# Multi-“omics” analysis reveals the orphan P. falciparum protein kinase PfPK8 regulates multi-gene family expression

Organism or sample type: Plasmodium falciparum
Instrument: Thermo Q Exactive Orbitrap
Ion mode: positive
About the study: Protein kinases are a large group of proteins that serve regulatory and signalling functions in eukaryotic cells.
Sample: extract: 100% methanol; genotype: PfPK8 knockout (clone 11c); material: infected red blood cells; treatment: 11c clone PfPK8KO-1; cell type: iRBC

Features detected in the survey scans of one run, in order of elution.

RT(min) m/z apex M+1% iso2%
8.17 91.054 1.3e5 - -
8.19 418.201 8.9e5 - -
8.19 403.197 6.8e5 - -
8.19 384.187 4.6e5 - -
8.19 340.304 4.5e5 - -
8.19 152.071 4.4e5 - -
8.19 340.204 3.0e5 - -
8.19 453.411 1.9e5 - -
8.19 854.574 1.6e5 - -
8.19 783.572 1.5e5 - -
8.19 238.115 1.3e5 - -
8.19 87.735 1.3e5 - -
8.19 183.102 1.3e5 - -
8.19 371.204 1.2e5 - -
8.21 439.180 2.1e5 - -
8.21 419.315 1.5e5 - -
8.21 194.085 1.4e5 - -
8.21 103.955 1.3e5 - -
8.22 788.547 2.4e5 - -
8.22 769.555 1.9e5 - -
8.24 219.134 1.2e6 - -
8.24 531.255 3.4e5 - -
8.24 577.518 1.8e5 - -
8.24 170.065 1.7e5 - -
8.24 313.249 1.6e5 - -
8.24 283.140 1.3e5 - -
8.25 340.215 4.7e5 - -
8.27 269.161 7.8e5 - -
8.27 133.086 1.9e5 - -
8.27 177.091 1.8e5 - -
8.27 603.533 1.6e5 - -
8.27 334.173 1.4e5 - -
8.27 153.091 1.3e5 - -
8.30 255.145 2.0e5 - -
8.30 260.161 1.9e5 - -
8.30 262.118 1.5e5 - -
8.30 132.965 1.3e5 - -
8.32 318.166 1.9e5 - -
8.33 100.076 8.6e5 - -
8.33 315.284 1.4e5 - -
